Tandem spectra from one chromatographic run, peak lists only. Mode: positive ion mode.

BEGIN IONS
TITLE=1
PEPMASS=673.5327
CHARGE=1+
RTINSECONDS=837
75.0259 100
117.0728 33
286.2188 19
328.2655 9
304.2294 8
93.0364 7
89.0416 4
76.0255 3
287.2203 2
END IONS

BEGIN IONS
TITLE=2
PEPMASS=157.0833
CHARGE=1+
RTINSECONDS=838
157.0834 100
102.0911 7
60.0223 1
79.8979 1
76.0454 1
59.9074 1
END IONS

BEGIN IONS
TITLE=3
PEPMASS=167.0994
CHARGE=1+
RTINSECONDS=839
167.0997 100
73.0646 21
152.0718 10
161.0300 10
59.0492 9
END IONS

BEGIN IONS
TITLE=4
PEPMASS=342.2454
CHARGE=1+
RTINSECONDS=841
75.0260 100
301.1401 37
117.0729 21
93.0364 7
256.2087 6
226.1787 5
338.8800 4
329.1686 4
163.0751 4
228.8325 3
89.0417 3
141.8375 3
57.0403 3
97.1253 3
END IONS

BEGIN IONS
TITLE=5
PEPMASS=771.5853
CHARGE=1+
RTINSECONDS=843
360.2377 100
366.9699 54
149.0452 51
353.6857 45
764.5845 18
663.1071 16
150.8280 16
688.6103 16
754.4376 15
697.5132 14
734.6732 13
535.7589 12
601.4168 12
734.8038 12
END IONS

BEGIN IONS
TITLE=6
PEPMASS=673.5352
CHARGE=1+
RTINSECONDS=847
75.0259 100
117.0727 33
286.2180 18
328.2665 10
115.8555 9
71.9690 9
93.0365 5
304.2312 5
76.9560 4
115.8482 4
277.0508 3
67.9962 3
620.9222 3
66.9206 3
END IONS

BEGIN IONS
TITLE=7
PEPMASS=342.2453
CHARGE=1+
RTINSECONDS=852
75.0260 100
301.1400 69
331.3134 10
314.8034 9
117.0728 7
303.9500 7
222.1279 6
170.1799 6
66.9695 4
END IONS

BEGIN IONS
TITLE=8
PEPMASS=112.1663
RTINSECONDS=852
89.0017 100
79.9963 47
96.0099 18
100.9569 13
90.0007 13
67.0541 12
110.0246 11
77.9587 11
108.9003 10
END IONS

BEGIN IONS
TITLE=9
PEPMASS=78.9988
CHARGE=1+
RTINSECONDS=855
63.9979 100
61.0107 18
62.0188 6
63.0876 6
59.4492 6
59.2256 6
66.2422 6
END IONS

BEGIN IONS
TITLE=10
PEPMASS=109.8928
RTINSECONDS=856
72.9370 100
71.9402 95
77.9986 47
87.0039 41
88.0039 35
82.9964 25
90.9528 18
75.0187 17
78.9986 17
66.0955 15
END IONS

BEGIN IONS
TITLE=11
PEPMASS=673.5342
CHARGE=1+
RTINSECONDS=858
75.0260 100
117.0729 34
286.2193 18
304.2292 11
328.2641 8
93.0364 7
89.0412 3
76.0254 2
END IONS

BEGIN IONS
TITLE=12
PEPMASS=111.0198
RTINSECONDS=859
78.9989 100
88.0040 85
77.9985 47
72.9369 36
89.0017 34
56.9648 33
87.0039 32
98.9610 30
83.9965 24
79.9965 23
70.0124 22
100.9566 11
97.9534 11
90.9473 9
END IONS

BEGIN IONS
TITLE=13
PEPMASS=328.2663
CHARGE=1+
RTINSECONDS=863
75.0260 100
246.8618 28
286.2190 16
117.0727 14
218.8671 13
245.8643 11
98.9839 11
236.8771 9
264.8723 9
93.0366 9
304.2295 8
190.8728 7
217.8700 7
263.8763 6
END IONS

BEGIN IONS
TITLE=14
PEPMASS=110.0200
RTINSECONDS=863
72.9371 100
77.9988 98
87.0040 88
88.0041 71
78.9988 52
70.0123 28
82.9963 27
56.9648 24
68.9934 23
90.9476 23
71.9400 22
61.0073 11
98.9611 10
79.0178 7
END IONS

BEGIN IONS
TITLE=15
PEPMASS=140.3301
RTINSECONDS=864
98.9612 100
126.9725 51
108.9613 50
116.9718 36
67.9348 25
57.9350 16
56.9651 12
95.0855 10
113.9637 8
110.9533 8
85.9453 6
81.0697 3
128.9638 3
99.9691 2
END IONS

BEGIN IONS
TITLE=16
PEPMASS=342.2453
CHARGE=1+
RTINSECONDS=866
75.0260 100
301.1403 43
163.0749 20
117.0728 17
105.0335 7
279.0528 6
249.8856 5
300.1980 5
93.0366 5
235.0643 5
256.2081 5
261.0423 4
95.0852 4
157.0824 4
END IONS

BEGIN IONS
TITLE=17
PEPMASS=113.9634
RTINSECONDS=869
72.9371 100
91.9998 69
109.0284 68
106.0135 65
99.9282 65
107.0827 58
102.9033 56
96.0811 54
END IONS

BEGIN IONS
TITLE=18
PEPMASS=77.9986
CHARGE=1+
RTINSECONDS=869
63.9977 100
61.0106 24
63.5035 10
64.4977 10
56.3238 8
53.0514 7
59.6820 7
53.2393 6
END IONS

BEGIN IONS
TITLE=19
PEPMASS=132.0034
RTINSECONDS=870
115.9639 100
113.9636 65
117.9593 47
88.0041 45
78.9988 39
89.0018 21
79.9966 20
114.9658 15
72.9370 12
75.0260 12
98.9612 8
127.9793 7
95.0120 6
83.9966 5
END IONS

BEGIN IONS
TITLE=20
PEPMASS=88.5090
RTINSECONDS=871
70.0650 100
72.0442 58
61.0285 28
END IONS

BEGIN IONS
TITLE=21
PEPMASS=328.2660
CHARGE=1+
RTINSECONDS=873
75.0260 100
246.8620 64
218.8670 34
264.8725 25
236.8777 23
98.9841 22
208.8827 21
190.8721 16
286.2194 15
117.0729 13
93.0365 11
304.2303 6
89.0415 3
172.8614 3
END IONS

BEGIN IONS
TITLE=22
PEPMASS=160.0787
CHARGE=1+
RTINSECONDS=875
113.9635 100
118.0317 54
75.0260 33
92.0524 26
114.0911 22
97.9685 18
72.9370 14
133.0646 11
117.9593 11
141.9584 10
136.0423 10
119.9569 7
74.0418 7
127.9787 7
END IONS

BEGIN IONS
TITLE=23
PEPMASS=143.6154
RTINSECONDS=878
70.0125 100
61.0074 91
79.0177 31
84.9595 15
56.9650 11
77.0202 6
86.0255 5
102.0128 5
98.0598 2
120.0233 2
END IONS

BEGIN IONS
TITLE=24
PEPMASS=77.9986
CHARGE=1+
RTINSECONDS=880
63.9978 100
61.0106 27
63.5025 20
64.4984 19
63.0148 15
75.7180 13
65.0039 12
75.0794 9
63.5054 9
74.4528 9
62.0183 8
60.5496 8
61.4767 8
75.0832 8
END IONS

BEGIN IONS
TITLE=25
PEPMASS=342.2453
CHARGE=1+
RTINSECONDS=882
75.0259 100
301.1404 39
163.0753 30
117.0730 24
105.0334 8
302.1438 7
301.0570 6
93.0362 6
95.0851 5
64.0544 5
END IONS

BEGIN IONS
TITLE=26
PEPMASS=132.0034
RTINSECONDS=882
113.9635 100
115.9638 99
88.0040 54
117.9592 47
72.9370 45
78.9988 40
89.0017 22
79.9965 20
114.9654 20
75.0259 20
98.9611 10
127.9790 9
83.9965 8
73.0646 7
END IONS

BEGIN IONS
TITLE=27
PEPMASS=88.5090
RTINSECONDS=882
70.0649 100
61.0285 84
72.0444 65
84.9858 40
55.9021 39
60.0301 36
51.0506 33
END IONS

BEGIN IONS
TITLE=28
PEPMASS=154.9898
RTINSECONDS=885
113.9634 100
72.9370 44
115.1563 35
118.8386 9
120.1055 6
115.1469 5
106.1163 4
105.0663 4
103.0045 4
127.9790 4
124.0311 3
101.0027 3
104.0235 3
99.0587 3
END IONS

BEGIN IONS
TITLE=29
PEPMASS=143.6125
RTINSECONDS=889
70.0125 100
61.0074 78
79.0177 40
84.9595 22
68.8888 20
60.0927 16
61.9425 13
56.9648 9
77.0201 7
62.8997 5
102.0127 4
57.8942 4
72.9452 3
86.0253 3
END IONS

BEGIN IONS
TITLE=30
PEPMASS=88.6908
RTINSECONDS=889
70.0648 100
61.0285 79
72.0443 41
80.0564 23
END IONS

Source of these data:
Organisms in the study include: Aspergillaceae sp., Meruliaceae sp.
Mass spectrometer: Q Exactive Plus
Extract: 50/50 methanol/water
Material: unwetted wood shavings
Project: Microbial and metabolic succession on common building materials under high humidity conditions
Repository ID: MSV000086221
